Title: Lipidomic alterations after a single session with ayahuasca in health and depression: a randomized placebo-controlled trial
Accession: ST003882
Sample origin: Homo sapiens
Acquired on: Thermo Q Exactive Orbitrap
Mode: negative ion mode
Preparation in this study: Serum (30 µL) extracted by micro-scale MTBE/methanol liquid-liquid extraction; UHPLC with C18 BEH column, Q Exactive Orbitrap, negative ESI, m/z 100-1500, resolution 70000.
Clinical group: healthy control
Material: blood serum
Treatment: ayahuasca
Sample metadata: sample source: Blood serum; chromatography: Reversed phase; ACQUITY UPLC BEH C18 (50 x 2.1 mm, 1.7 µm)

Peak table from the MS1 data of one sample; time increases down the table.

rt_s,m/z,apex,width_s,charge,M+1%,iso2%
432,412.8738,7.7e4,24,-,-,-
432,127.0764,7.4e4,9,-,-,-
433,276.9314,9.8e4,22,-,-,-
433,147.0135,7.5e4,30,-,-,-
433,239.0929,7.4e4,6,-,-,-
434,259.1186,1.1e5,23,-,-,-
434,125.0431,8.3e4,50,-,-,-
434,469.3121,7.9e4,4,-,-,-
434,301.1658,7.3e4,7,-,-,-
435,415.2334,8.5e4,13,-,-,-
435,285.2072,8.3e4,12,-,-,-
435,116.0798,7.9e4,15,-,-,-
435,208.0980,7.9e4,10,-,-,-
435,233.9785,8.2e4,12,-,-,-
436,469.8851,1.4e5,20,-,-,-
438,216.9158,1.0e5,10,-,-,-
438,597.2173,1.1e5,70,-,-,-
439,209.9690,4.9e5,114,-,-,-
439,352.9485,1.1e5,16,-,-,-
440,146.9598,1.3e5,16,-,-,-
440,356.9768,1.1e5,54,-,-,-
440,147.0135,7.2e4,4,-,-,-
441,366.8858,2.2e5,121,-,-,-
442,141.0626,1.2e5,13,-,-,-
442,378.9849,7.7e4,15,-,-,-
442,211.9313,7.3e4,6,-,-,-
443,381.3373,9.8e4,12,-,-,-
443,168.0302,8.8e4,25,-,-,-
444,140.9722,1.3e5,67,-,-,-
444,142.0121,8.6e4,12,-,-,-
444,118.9182,9.9e4,29,-,-,-
444,255.1238,8.8e4,9,-,-,-
444,375.1663,7.8e4,11,-,-,-
444,387.2026,7.6e4,7,-,-,-
445,100.9336,1.1e5,13,-,-,-
445,131.0713,1.0e5,95,-,-,-
445,522.2387,1.0e5,77,-,-,-
445,331.1764,9.6e4,9,-,-,-
445,163.0400,9.3e4,39,-,-,-
446,673.4317,1.8e5,7,-,-,-
446,401.2180,9.9e4,41,-,-,-
446,372.8655,8.3e4,8,-,-,-
446,115.9207,4.4e5,12,-,-,-
446,513.3028,3.2e5,8,-,-,-
446,141.0112,2.7e5,32,-,-,-
446,594.2784,1.4e5,6,-,-,-
446,172.9617,1.1e5,7,-,-,-
446,225.1495,7.8e4,5,-,-,-
447,445.2564,3.2e5,7,-,-,-
447,510.3282,1.7e5,9,-,-,-
447,492.2469,1.7e5,9,-,-,-
447,371.1712,1.1e5,5,-,-,-
447,497.3152,1.1e5,10,-,-,-
447,298.2466,1.1e5,7,-,-,-
447,206.9804,9.5e4,7,-,-,-
447,257.2396,9.3e4,17,-,-,-
447,659.5494,9.2e4,14,-,-,-
447,282.2521,8.9e4,62,-,-,-
447,169.1234,7.6e4,20,-,-,-
447,116.3287,7.5e4,6,-,-,-
448,417.5487,2.9e5,7,-,-,-
448,531.2840,1.8e5,7,-,-,-
448,417.0881,1.4e5,7,-,-,-
448,452.0724,1.3e5,9,-,-,-
448,276.9429,1.2e5,17,-,-,-
448,185.0277,1.2e5,18,-,-,-
448,187.1340,1.1e5,37,-,-,-
448,319.0336,1.0e5,8,-,-,-
448,431.2290,1.0e5,15,-,-,-
448,415.1973,9.7e4,16,-,-,-
448,183.0047,9.3e4,8,-,-,-
448,225.1132,9.0e4,23,-,-,-
448,285.1345,8.9e4,20,-,-,-
448,431.0292,8.8e4,6,-,-,-
448,126.9871,8.6e4,7,-,-,-
448,203.0926,8.1e4,6,-,-,-
448,445.2422,7.7e4,7,-,-,-
449,104.3319,2.0e5,7,-,-,-
449,125.9000,1.5e5,15,-,-,-
449,157.0504,1.4e5,12,-,-,-
449,140.9734,1.3e5,9,-,-,-
449,689.5575,1.3e5,7,-,-,-
449,159.9755,1.1e5,8,-,-,-
449,259.1552,1.1e5,8,-,-,-
449,216.9197,1.0e5,6,-,-,-
449,407.2828,9.5e4,15,-,-,-
449,161.0454,8.8e4,10,-,-,-
449,112.9825,8.5e4,5,-,-,-
449,369.3009,8.0e4,19,-,-,-
449,250.9814,5.0e5,48,-,-,-
449,491.2443,4.4e5,10,-,-,-
449,132.8678,3.0e5,58,-,-,-
449,252.9787,2.0e5,40,-,-,-
449,400.3067,1.9e5,8,-,-,-
449,514.3050,1.3e5,7,-,-,-
449,249.1495,1.2e5,14,-,-,-
449,175.0974,1.1e5,12,-,-,-
449,485.2125,1.0e5,8,-,-,-
449,136.8630,9.7e4,26,-,-,-
449,343.1765,8.3e4,12,-,-,-
450,280.9739,3.9e5,12,1,18,44
450,515.3002,1.6e5,8,-,-,-
450,417.1026,1.6e5,7,-,-,-
450,474.8535,1.3e5,47,-,-,-
450,300.2627,1.0e5,14,-,-,-
450,131.0614,1.0e5,23,-,-,-
450,418.5540,1.0e5,5,-,-,-
450,275.1502,8.0e4,6,-,-,-
450,145.0869,8.0e4,45,-,-,-
450,183.0330,7.8e4,41,-,-,-
451,141.0610,1.3e5,17,-,-,-
451,521.2788,1.1e5,7,-,-,-
451,418.9127,7.5e4,16,-,-,-
452,141.0246,1.1e5,33,-,-,-
452,209.0044,8.0e4,12,-,-,-
452,219.9990,7.6e4,10,-,-,-
452,257.1395,1.3e5,36,-,-,-
452,394.9811,1.2e5,21,-,-,-
452,294.1792,1.1e5,26,-,-,-
452,275.0263,1.1e5,48,-,-,-
452,246.9940,1.1e5,28,-,-,-
452,358.9514,1.0e5,4,-,-,-
452,169.0170,8.8e4,23,-,-,-
452,333.1555,8.3e4,20,-,-,-
453,375.2025,1.0e5,11,-,-,-
453,123.0563,7.6e4,7,-,-,-
453,289.1293,7.5e4,4,-,-,-
453,221.9993,7.3e4,11,-,-,-
454,270.8985,1.1e5,27,-,-,-
454,142.0121,9.6e4,26,-,-,-
454,255.1240,9.6e4,10,-,-,-
454,441.0179,9.3e4,16,-,-,-
454,532.9814,8.1e4,9,-,-,-
454,201.0770,8.1e4,5,-,-,-
454,371.1706,7.7e4,7,-,-,-
454,361.1870,8.9e4,10,-,-,-
454,221.0664,8.8e4,6,-,-,-
454,442.9795,8.2e4,17,-,-,-
454,153.0921,7.4e4,10,-,-,-
455,237.9505,8.5e4,13,-,-,-
457,469.8849,1.3e5,28,-,-,-
457,412.8741,7.6e4,6,-,-,-
457,148.9701,2.7e5,30,-,-,-
457,146.9597,1.4e5,12,-,-,-
457,183.0047,9.5e4,12,-,-,-
457,280.2363,7.9e4,4,-,-,-
458,209.9689,4.4e5,35,-,-,-
458,197.9630,1.9e5,20,-,-,-
458,142.9097,8.0e4,15,-,-,-
458,334.9926,7.3e4,4,-,-,-
459,146.9720,1.3e5,23,-,-,-
459,188.0353,1.2e5,40,-,-,-
459,364.9280,8.1e4,18,-,-,-
459,141.0631,8.1e4,5,-,-,-
460,149.0607,9.4e4,29,-,-,-
460,217.0170,9.1e4,12,-,-,-
460,229.1443,8.9e4,57,-,-,-
460,433.9553,8.2e4,19,-,-,-
460,146.9180,7.8e4,16,-,-,-
460,190.8945,1.4e5,21,-,-,-
460,396.1458,1.2e5,12,-,-,-
461,233.9786,8.8e4,11,-,-,-
461,161.0454,7.3e4,10,-,-,-
463,141.0113,2.7e5,9,-,-,-
463,146.9600,1.1e5,6,-,-,-
463,217.0900,9.8e4,9,-,-,-
463,365.8886,1.0e5,23,-,-,-
465,355.9777,3.8e5,29,-,-,-
465,371.8682,1.2e5,35,-,-,-
465,330.9470,7.6e4,10,-,-,-
465,134.8652,1.5e5,4,-,-,-
465,256.9194,1.1e5,18,-,-,-
465,442.8662,1.1e5,25,-,-,-
466,385.9704,1.1e5,28,-,-,-
466,549.2588,8.3e4,5,-,-,-
466,336.8937,8.2e4,20,-,-,-
466,494.8274,7.7e4,16,-,-,-
466,167.0712,7.4e4,6,-,-,-
466,225.1133,7.3e4,15,-,-,-
467,224.0232,1.1e5,37,-,-,-
467,255.9606,9.1e4,24,-,-,-
467,327.2539,8.3e4,25,-,-,-
467,231.0873,8.2e4,26,-,-,-
467,230.0280,7.5e4,12,-,-,-
468,372.8656,1.0e5,23,-,-,-
468,410.1623,9.8e4,15,-,-,-
468,332.8840,9.6e4,7,-,-,-
468,316.9247,9.1e4,5,-,-,-
468,512.8379,8.7e4,18,-,-,-
468,336.9521,8.0e4,3,-,-,-
468,406.9361,7.5e4,23,-,-,-
468,157.0058,1.0e5,29,-,-,-
468,127.0764,9.9e4,43,-,-,-
468,213.0154,8.0e4,6,-,-,-
470,129.0193,1.0e5,37,-,-,-
470,241.1808,9.2e4,22,-,-,-
470,283.1915,7.5e4,20,-,-,-
471,330.9559,1.3e5,151,-,-,-
471,352.9488,1.1e5,14,-,-,-
471,146.9705,1.0e5,4,-,-,-
471,435.8607,8.2e4,12,-,-,-
472,356.9769,9.7e4,15,-,-,-
472,534.8204,8.6e4,7,-,-,-
473,467.2860,2.0e5,29,-,-,-
473,419.2288,9.4e4,6,-,-,-
473,259.1552,8.8e4,21,-,-,-
473,381.0336,8.6e4,4,-,-,-
473,316.9246,8.4e4,12,-,-,-
473,449.0985,7.5e4,7,-,-,-
474,278.0006,3.0e5,154,-,-,-
474,580.3620,1.2e5,14,-,-,-
474,415.2334,1.1e5,27,-,-,-
474,146.9599,9.9e4,8,-,-,-
474,140.9863,8.9e4,8,-,-,-
474,408.8694,8.5e4,27,-,-,-
474,161.0455,8.2e4,9,-,-,-
474,434.8610,2.9e5,42,-,-,-
474,171.0200,1.2e5,60,-,-,-
474,169.0169,1.1e5,15,-,-,-
475,661.5256,3.9e5,4,-,-,-
475,431.2278,1.1e5,10,-,-,-
476,465.2629,1.8e5,9,-,-,-
476,430.8353,1.0e5,28,-,-,-
476,361.1868,9.8e4,12,-,-,-
476,127.9965,8.1e4,10,-,-,-
476,299.1863,7.2e4,7,-,-,-
476,314.9162,7.2e4,25,-,-,-
477,568.2259,1.1e5,15,-,-,-
477,255.1239,9.7e4,7,-,-,-
477,216.9187,9.7e4,23,-,-,-
477,415.1977,9.1e4,4,-,-,-
477,599.2153,1.5e5,26,-,-,-
477,339.3266,9.9e4,13,-,-,-
479,549.2591,1.3e5,17,-,-,-
479,122.0328,1.2e5,74,-,-,-
479,457.2446,9.5e4,9,-,-,-
479,313.2384,8.5e4,7,-,-,-
479,417.3388,8.2e4,7,-,-,-
479,463.2927,1.2e5,11,-,-,-
479,168.0302,1.1e5,18,-,-,-
479,352.9487,8.9e4,10,-,-,-
479,289.9087,8.2e4,4,-,-,-
480,465.5679,1.5e5,5,-,-,-
480,165.0407,1.0e5,23,-,-,-
480,172.9618,8.8e4,10,-,-,-
480,229.0447,8.7e4,9,-,-,-
480,171.0663,8.6e4,10,-,-,-
480,475.2537,8.1e4,13,-,-,-
480,487.2094,8.1e4,6,-,-,-
480,217.0864,7.7e4,7,-,-,-
480,511.3300,7.7e4,4,-,-,-
480,126.9871,7.4e4,12,-,-,-
481,140.9128,1.1e5,13,-,-,-
481,264.9461,9.0e4,8,-,-,-
481,459.2609,8.2e4,10,-,-,-
482,567.2243,2.8e5,34,-,-,-
482,294.8884,1.6e5,36,-,-,-
482,203.0293,1.2e5,29,-,-,-
482,246.9942,8.4e4,11,-,-,-
482,234.9757,8.3e4,10,-,-,-
482,538.9990,9.7e4,5,-,-,-
482,287.1504,9.6e4,10,-,-,-
482,331.1762,9.5e4,7,-,-,-
483,843.5932,2.1e5,39,-,-,-
483,588.3059,1.1e5,10,-,-,-
483,597.2556,8.8e4,6,-,-,-
483,461.2398,8.4e4,15,-,-,-
483,175.0975,8.0e4,6,-,-,-
484,816.5757,1.6e5,15,-,-,-
484,163.0400,1.3e5,21,-,-,-
484,312.2987,1.1e5,4,-,-,-
485,267.2329,2.2e5,41,-,-,-
485,100.9336,1.3e5,15,-,-,-
485,173.0819,1.1e5,4,-,-,-
485,149.0094,1.1e5,32,-,-,-
485,371.1706,1.0e5,23,-,-,-
485,378.0592,9.4e4,4,-,-,-
485,433.2083,8.8e4,7,-,-,-
485,213.0155,8.3e4,15,-,-,-
485,351.2206,1.8e5,40,-,-,-
485,201.0768,1.7e5,16,-,-,-
485,572.8044,1.0e5,33,-,-,-
485,403.2332,9.4e4,13,-,-,-
486,311.2955,4.8e5,19,-,-,-
486,242.2207,3.4e5,55,-,-,-
486,141.0112,3.1e5,45,-,-,-
486,687.5720,2.8e5,50,-,-,-
486,624.2358,2.0e5,44,-,-,-
486,228.0454,2.0e5,16,-,-,-
486,180.0666,1.8e5,16,-,-,-
486,569.2227,1.3e5,26,-,-,-
486,270.8987,7.8e4,7,-,-,-
487,118.9182,1.6e5,21,-,-,-
487,159.9755,1.2e5,14,-,-,-
487,319.0335,1.2e5,21,-,-,-
487,327.2538,9.8e4,9,-,-,-
487,354.0139,9.5e4,6,-,-,-
487,466.5798,9.2e4,7,-,-,-
487,445.2430,8.6e4,25,-,-,-
487,287.1139,7.7e4,7,-,-,-
487,224.0234,7.5e4,4,-,-,-
488,112.0016,1.7e5,33,-,-,-
488,259.1553,1.5e5,9,-,-,-
488,200.9452,9.7e4,7,-,-,-
488,116.4531,8.8e4,11,-,-,-
488,275.1499,8.5e4,6,-,-,-
488,731.4783,8.0e4,5,-,-,-
488,684.5973,4.8e5,50,1,35,-
488,241.1445,1.4e5,17,-,-,-
488,437.0249,8.7e4,9,-,-,-
489,387.2028,1.9e5,7,-,-,-
489,178.0954,1.5e5,37,-,-,-
489,241.1808,1.0e5,12,-,-,-
489,485.2132,9.9e4,7,-,-,-
489,221.1821,9.7e4,4,-,-,-
490,466.4334,2.0e5,20,-,-,-
490,509.3525,1.4e5,5,-,-,-
490,445.2681,1.3e5,6,-,-,-
490,503.2858,1.3e5,7,-,-,-
490,409.3316,1.1e5,7,-,-,-
490,125.0432,1.0e5,5,-,-,-
490,225.1134,1.0e5,6,-,-,-
490,229.1078,9.8e4,7,-,-,-
491,141.0920,1.3e5,23,-,-,-
491,259.1188,1.1e5,32,-,-,-
491,157.0058,1.1e5,5,-,-,-
491,301.0776,9.6e4,6,-,-,-
491,418.9137,1.6e5,29,-,-,-
491,304.9641,1.5e5,25,-,-,-
491,397.3314,1.0e5,18,-,-,-
491,475.2538,9.6e4,10,-,-,-
492,257.1395,1.5e5,35,-,-,-
492,449.0986,1.4e5,20,-,-,-
492,298.2467,1.1e5,34,-,-,-
493,217.0135,2.6e5,12,-,-,-
493,393.1709,1.0e5,22,-,-,-
493,548.2578,3.0e5,47,-,-,-
493,857.5177,2.9e5,4,-,-,-
493,300.2625,1.8e5,21,-,-,-
493,359.1709,1.7e5,29,-,-,-
493,440.2502,1.6e5,15,-,-,-
493,621.2624,1.3e5,8,-,-,-
493,529.2685,1.2e5,7,-,-,-
493,407.1865,1.1e5,34,-,-,-
493,234.9757,1.0e5,4,-,-,-
494,239.1288,1.6e5,28,-,-,-
494,341.1957,1.4e5,13,-,-,-
494,217.1080,1.4e5,38,-,-,-
494,371.1702,1.2e5,6,-,-,-
494,291.0076,1.2e5,12,-,-,-
494,275.0262,1.1e5,6,-,-,-
495,379.2521,2.7e5,46,-,-,-
495,681.5782,1.9e5,10,-,-,-
495,255.1239,1.6e5,17,-,-,-
495,168.0196,1.4e5,28,-,-,-
495,186.1135,1.2e5,13,-,-,-
495,274.9619,9.9e4,4,-,-,-
496,842.5917,3.9e5,7,-,-,-
496,647.5108,3.1e5,6,1,36,-
496,778.5879,2.7e5,6,-,-,-
496,331.1396,2.1e5,8,-,-,-
496,446.2605,1.7e5,13,-,-,-
496,466.2651,1.7e5,7,-,-,-
496,855.5924,1.6e5,9,-,-,-
496,375.2028,1.5e5,10,-,-,-
496,227.1288,1.4e5,4,-,-,-
496,243.1601,1.2e5,34,-,-,-
496,532.2863,1.2e5,7,-,-,-
496,187.1341,1.2e5,7,-,-,-
496,155.1076,1.2e5,7,-,-,-
496,333.1552,1.1e5,14,-,-,-
496,301.1654,1.1e5,27,-,-,-
496,223.0279,1.1e5,14,-,-,-
496,407.2653,3.5e5,8,-,-,-
496,228.2049,2.5e5,52,-,-,-
496,317.1603,1.7e5,21,-,-,-
496,393.2671,1.6e5,8,-,-,-
496,113.0608,1.3e5,15,-,-,-
496,661.5500,1.2e5,29,-,-,-
496,280.9743,1.0e5,9,-,-,-
496,279.0390,8.5e4,7,-,-,-
497,465.5677,2.9e5,10,-,-,-
497,833.5187,2.1e5,7,-,-,-
497,283.1554,1.0e5,3,-,-,-
497,408.2864,9.1e4,16,-,-,-
498,465.4303,4.3e5,31,-,-,-
498,548.3140,2.0e5,10,-,-,-
498,173.1182,1.6e5,27,-,-,-
498,224.9929,1.5e5,9,-,-,-
499,597.2176,2.3e5,39,-,-,-
499,211.1339,1.9e5,29,-,-,-
499,445.2687,1.8e5,6,-,-,-
499,389.1820,1.3e5,16,-,-,-
499,319.0339,9.9e4,6,-,-,-
499,641.2604,1.9e5,17,-,-,-
499,280.2363,1.6e5,35,-,-,-
499,203.0295,1.5e5,12,-,-,-
499,437.0253,1.3e5,15,-,-,-
500,846.6217,1.7e5,4,-,-,-
500,495.3174,1.6e5,18,-,-,-
